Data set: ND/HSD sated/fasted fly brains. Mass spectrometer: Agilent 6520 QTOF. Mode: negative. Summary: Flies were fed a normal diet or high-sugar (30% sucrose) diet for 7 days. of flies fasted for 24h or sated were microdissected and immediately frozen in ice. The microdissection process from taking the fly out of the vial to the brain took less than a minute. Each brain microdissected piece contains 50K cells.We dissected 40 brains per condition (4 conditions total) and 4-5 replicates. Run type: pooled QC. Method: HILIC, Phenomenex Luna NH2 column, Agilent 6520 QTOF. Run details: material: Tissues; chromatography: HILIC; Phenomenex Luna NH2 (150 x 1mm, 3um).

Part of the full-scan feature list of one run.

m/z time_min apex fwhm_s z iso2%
132.936 1.05 1.5e3 32 - -
338.896 1.05 6.7e2 36 - -
325.018 1.07 7.8e2 42 - -
364.885 1.07 7.4e2 8 - -
150.935 1.07 6.9e2 7 - -
208.071 1.08 2.0e3 70 - -
258.920 1.08 1.3e3 45 - -
120.037 1.08 8.9e2 16 - -
272.882 1.08 8.6e2 34 - -
285.047 1.10 1.6e3 96 - -
186.974 1.10 8.7e2 83 - -
388.812 1.10 7.1e2 7 - -
199.169 1.12 8.1e2 22 - -
192.903 1.13 9.2e2 51 - -
335.903 1.13 6.9e2 15 - -
194.906 1.15 1.8e3 32 - -
249.026 1.17 1.8e3 25 - -
337.897 1.17 1.1e3 21 - -
281.248 1.18 7.9e2 40 - -
352.856 1.22 9.8e2 54 - -
370.866 1.22 7.0e2 34 - -
233.924 1.23 1.4e3 88 - -
271.085 1.25 8.0e2 24 - -
335.900 1.25 6.9e2 29 - -
121.030 1.30 8.8e2 24 - -
234.922 1.32 1.1e3 44 - -
194.905 1.35 1.8e3 18 - -
807.985 1.35 6.9e2 7 - -
253.018 1.37 8.6e2 25 - -
1042.046 1.37 7.6e2 19 - -
196.903 1.37 7.0e2 13 - -
209.934 1.38 6.6e2 35 - -
116.960 1.40 7.2e2 11 - -
706.996 1.42 8.3e2 19 - -
310.903 1.43 1.2e3 48 - -
256.238 1.45 6.8e2 32 - -
263.052 1.45 6.6e2 9 - -
261.058 1.47 1.1e3 46 - -
209.067 1.47 9.7e2 33 - -
120.038 1.50 1.1e3 21 - -
155.944 1.50 1.1e3 10 - -
969.006 1.50 7.2e2 24 - -
490.409 1.52 1.1e3 9 - -
486.453 1.52 9.3e2 14 - -
434.348 1.52 7.1e2 12 - -
272.879 1.53 9.1e2 10 - -
253.020 1.55 7.5e2 9 - -
827.988 1.55 7.4e2 10 - -
112.986 1.57 9.1e2 30 - -
675.521 1.57 6.6e2 9 - -
609.557 1.58 2.1e3 9 - -
637.587 1.58 2.0e3 9 - -
610.557 1.60 1.4e3 9 - -
654.588 1.60 9.6e2 9 - -
406.317 1.60 8.0e2 14 - -
270.879 1.60 7.8e2 7 - -
807.992 1.60 7.6e2 51 - -
677.539 1.62 8.3e2 10 - -
388.816 1.62 7.0e2 37 - -
653.301 1.63 1.9e3 6 1 -
681.299 1.63 1.7e3 22 - -
567.519 1.63 1.3e3 6 - -
581.523 1.63 8.6e2 10 - -
529.463 1.63 7.9e2 11 - -
1016.991 1.63 7.5e2 40 - -
597.521 1.65 2.4e3 14 - -
431.141 1.65 2.2e3 11 - -
598.521 1.65 1.9e3 8 - -
714.416 1.65 1.0e3 10 - -
622.541 1.65 9.9e2 11 - -
212.075 1.65 8.6e2 51 - -
459.325 1.65 8.3e2 8 - -
679.549 1.65 7.5e2 9 - -
654.299 1.65 7.4e2 10 - -
192.903 1.65 6.7e2 6 - -
653.302 1.67 1.9e3 12 1 -
596.332 1.67 1.9e3 9 1 -
524.276 1.67 1.4e3 10 1 -
568.505 1.67 1.1e3 11 - -
714.409 1.67 1.0e3 6 - -
235.181 1.67 1.0e3 11 - -
582.531 1.67 7.6e2 11 - -
261.056 1.67 7.3e2 9 - -
540.276 1.67 7.0e2 6 - -
396.348 1.68 2.3e3 10 - -
227.200 1.68 2.3e3 11 - -
508.478 1.68 2.0e3 7 1 -
562.517 1.68 1.6e3 6 - -
507.489 1.68 1.3e3 7 - -
367.342 1.68 1.2e3 7 - -
585.341 1.68 1.2e3 10 1 -
510.486 1.68 9.6e2 4 - -
580.530 1.68 9.5e2 7 - -
554.511 1.68 8.6e2 6 - -
242.176 1.70 2.4e3 9 - -
679.316 1.70 1.7e3 24 - -
534.489 1.70 1.5e3 8 - -
284.267 1.70 1.5e3 10 - -
543.460 1.70 1.4e3 13 - -
549.535 1.70 1.3e3 10 - -
